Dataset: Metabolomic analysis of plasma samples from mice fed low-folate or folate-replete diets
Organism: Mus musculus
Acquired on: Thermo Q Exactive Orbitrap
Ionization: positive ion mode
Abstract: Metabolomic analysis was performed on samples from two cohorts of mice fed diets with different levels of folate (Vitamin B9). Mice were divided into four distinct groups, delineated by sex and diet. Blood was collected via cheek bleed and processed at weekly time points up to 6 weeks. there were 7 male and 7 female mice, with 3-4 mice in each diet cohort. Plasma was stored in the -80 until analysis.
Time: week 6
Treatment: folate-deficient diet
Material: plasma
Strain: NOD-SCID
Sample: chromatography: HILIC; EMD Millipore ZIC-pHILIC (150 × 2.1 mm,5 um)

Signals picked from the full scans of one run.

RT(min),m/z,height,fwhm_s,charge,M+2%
10.22,744.632,3.6e5,17,-,-
10.22,787.912,3.0e5,14,-,-
10.22,360.150,2.1e5,7,-,-
10.24,781.711,4.0e5,6,-,-
10.24,166.071,2.9e5,20,-,-
10.24,205.118,2.9e5,7,-,-
10.24,781.663,2.6e5,8,-,-
10.24,131.118,2.6e5,13,-,-
10.26,853.619,3.1e5,14,-,-
10.26,327.008,2.4e5,43,-,-
10.26,203.053,2.2e5,7,-,-
10.26,260.070,2.0e5,7,-,-
10.26,172.116,1.9e5,33,-,-
10.28,90.091,1.0e6,19,-,-
10.28,165.113,3.7e5,85,-,-
10.28,263.160,3.5e5,35,-,-
10.28,910.527,2.9e5,13,-,-
10.28,716.147,2.8e5,9,-,-
10.28,400.244,1.8e5,31,-,-
10.30,320.083,4.2e5,8,-,-
10.30,182.084,3.9e5,18,-,-
10.30,527.158,3.0e5,20,-,-
10.30,853.967,2.5e5,15,-,-
10.30,277.116,1.9e5,6,-,-
10.32,239.139,4.9e5,156,-,-
10.32,803.464,4.3e5,7,-,-
10.32,212.106,3.5e5,13,-,-
10.32,259.092,2.6e5,6,-,-
10.32,303.130,2.3e5,8,-,-
10.32,168.138,2.0e5,70,-,-
10.32,342.065,1.8e5,6,-,-
10.34,314.075,7.9e5,11,-,-
10.34,192.033,4.5e5,13,-,-
10.34,216.015,3.4e5,9,-,-
10.34,146.027,3.2e5,13,-,-
10.34,759.192,3.1e5,9,-,-
10.34,193.134,1.5e5,6,-,-
10.36,105.104,5.0e5,11,-,-
10.36,233.150,3.9e5,12,-,-
10.36,227.064,3.9e5,9,-,-
10.36,86.060,3.1e5,84,-,-
10.36,118.094,3.1e5,86,-,-
10.36,234.025,2.1e5,7,-,-
10.36,683.475,2.1e5,23,-,-
10.36,257.149,1.8e5,18,-,-
10.36,107.070,1.7e5,28,-,-
10.36,156.138,1.7e5,27,-,-
10.38,327.127,5.8e5,11,-,-
10.38,276.195,3.9e5,229,-,-
10.38,750.441,3.9e5,6,-,-
10.38,759.082,2.9e5,21,-,-
10.38,188.056,2.8e5,8,-,-
10.38,744.487,2.7e5,11,-,-
10.38,716.283,2.7e5,13,-,-
10.38,157.097,1.9e5,8,-,-
10.40,750.347,1.9e5,7,-,-
10.42,245.113,9.1e5,14,-,-
10.42,152.047,3.5e5,90,-,-
10.42,162.998,3.0e5,8,-,-
10.42,217.155,1.8e5,8,-,-
10.44,176.067,6.6e5,11,-,-
10.44,332.156,4.6e5,11,-,-
10.44,157.084,3.7e5,46,-,-
10.44,135.096,3.3e5,99,-,-
10.44,184.980,2.5e5,8,-,-
10.44,405.199,2.3e5,34,-,-
10.46,236.073,3.4e5,34,-,-
10.46,396.915,2.1e5,26,-,-
10.46,781.660,2.0e5,9,-,-
10.48,212.087,4.0e5,19,-,-
10.48,758.665,2.7e5,9,-,-
10.48,759.415,2.6e5,9,-,-
10.48,262.151,2.1e5,5,-,-
10.48,290.269,1.3e5,9,-,-
10.50,123.040,4.0e5,74,-,-
10.50,391.960,1.9e5,13,-,-
10.52,212.105,3.1e5,9,-,-
10.52,203.053,2.9e5,12,-,-
10.52,145.986,2.5e5,72,-,-
10.52,208.191,2.3e5,15,-,-
10.56,128.954,3.5e5,28,-,-
10.58,232.140,3.9e5,13,-,-
10.58,853.244,2.3e5,9,-,-
10.62,309.165,9.8e5,12,-,-
10.62,284.121,6.5e5,9,-,-
10.62,291.155,3.3e5,11,-,-
10.62,257.074,2.9e5,9,-,-
10.62,813.617,2.4e5,48,-,-
10.62,247.129,2.4e5,6,-,-
10.63,278.987,4.3e5,11,-,-
10.63,803.407,4.2e5,18,-,-
10.65,267.020,7.3e5,11,-,-
10.65,271.027,5.5e5,8,-,-
10.65,231.097,3.9e5,13,-,-
10.65,284.995,2.6e5,8,-,-
10.65,247.034,2.2e5,5,-,-
10.65,265.009,1.8e5,6,-,-
10.67,249.045,1.2e6,12,-,-
10.69,190.993,8.6e5,9,-,-
10.69,295.150,8.3e5,9,-,-
10.69,212.105,3.2e5,9,-,-
10.69,232.165,2.7e5,7,-,-
10.69,142.026,1.9e5,7,-,-
10.71,298.137,6.5e5,7,-,-
10.71,800.664,4.5e5,14,-,-
10.73,147.113,3.4e5,8,-,-
10.75,219.134,7.8e5,7,-,-
10.77,308.091,6.0e5,35,-,-
10.77,221.077,4.6e5,9,-,-
10.77,798.672,4.5e5,14,-,-
10.77,803.289,2.2e5,8,-,-
10.81,755.791,4.2e5,7,-,-
10.83,212.087,3.4e5,11,-,-
10.83,135.097,2.5e5,13,-,-
10.85,278.909,3.5e5,15,-,-
10.89,336.894,5.7e5,14,-,-
10.89,822.129,3.6e5,13,-,-
10.91,176.961,8.8e5,19,-,-
10.91,703.573,6.7e5,38,-,-
10.91,755.518,4.4e5,23,-,-
10.91,416.860,4.3e5,8,-,-
10.91,758.154,3.6e5,11,-,-
10.91,212.105,2.9e5,11,-,-
10.93,223.075,5.9e5,11,-,-
10.93,847.042,5.7e5,6,-,-
10.93,776.482,5.0e5,12,-,-
10.93,735.958,4.8e5,11,-,-
10.93,256.928,4.8e5,16,-,-
10.93,358.876,4.4e5,14,-,-
10.93,438.842,3.4e5,7,-,-
10.93,774.878,3.1e5,11,-,-
10.99,796.581,4.7e5,9,-,-
11.01,755.687,5.7e5,18,-,-
11.01,776.456,5.0e5,9,-,-
11.03,798.754,7.3e5,10,-,-
11.03,716.963,5.4e5,10,-,-
11.03,755.581,5.1e5,9,-,-
11.05,716.935,4.6e5,9,-,-
11.05,380.857,3.6e5,34,-,-
11.06,776.625,6.9e5,15,-,-
11.06,776.513,4.6e5,13,-,-
11.10,735.828,5.9e5,25,-,-
11.10,755.071,4.5e5,7,-,-
11.10,798.926,3.7e5,18,-,-
11.14,717.415,4.4e5,11,-,-
11.14,753.770,3.5e5,8,-,-
11.16,733.915,4.3e5,12,-,-
11.16,733.839,4.3e5,9,-,-
11.18,347.179,4.1e5,7,-,-
11.18,218.150,3.4e5,12,-,-
11.20,755.767,4.6e5,8,-,-
11.20,74.068,2.7e5,9,-,-
11.22,309.165,1.2e6,12,-,-
11.22,295.150,7.2e5,13,-,-
11.24,798.841,9.0e5,15,-,-
11.26,735.777,6.9e5,7,-,-
11.26,873.297,6.5e5,7,-,-
11.26,717.010,4.4e5,12,-,-
11.28,735.881,4.9e5,20,-,-
11.28,774.897,4.6e5,9,-,-
11.28,822.073,4.0e5,8,-,-
11.30,776.678,7.5e5,19,-,-
11.30,798.526,4.9e5,7,-,-
11.30,807.569,4.1e5,33,-,-
11.30,617.178,2.9e5,91,-,-
11.30,820.156,2.5e5,7,-,-
11.32,798.723,8.8e5,6,-,-
11.32,142.948,5.7e5,66,-,-
11.32,234.145,5.0e5,18,-,-
11.34,291.130,1.0e6,9,-,-
11.34,175.144,9.7e5,19,-,-
11.34,205.118,9.5e5,12,-,-
11.36,755.714,5.6e5,19,-,-
11.36,754.144,3.4e5,6,-,-
11.38,776.624,4.9e5,8,-,-
11.42,755.578,8.7e5,11,-,-
11.42,291.118,6.6e5,9,-,-
11.42,405.161,6.0e5,11,-,-
11.42,777.058,2.6e5,8,-,-
11.42,212.106,2.5e5,19,-,-
11.44,822.214,5.9e5,7,-,-
11.46,822.097,4.3e5,11,-,-
11.46,797.295,3.8e5,9,-,-
11.48,135.107,2.9e5,19,-,-
11.48,166.097,2.2e5,118,-,-
11.50,221.149,1.3e6,12,-,-
11.52,191.139,1.9e5,6,-,-
11.52,110.071,1.9e5,44,-,-
11.54,430.098,9.7e5,11,-,-
11.54,776.595,6.6e5,8,-,-
11.54,822.247,4.3e5,12,-,-
11.54,433.331,2.6e5,512,-,-
11.54,298.052,2.6e5,8,-,-
11.54,242.642,2.3e5,9,-,-
11.54,212.087,2.2e5,14,-,-
11.56,449.077,1.3e6,12,1,-
11.56,776.482,3.0e5,9,-,-
11.58,431.102,5.2e5,12,-,-
11.58,452.080,1.9e5,6,-,-
11.59,112.087,6.7e5,59,-,-
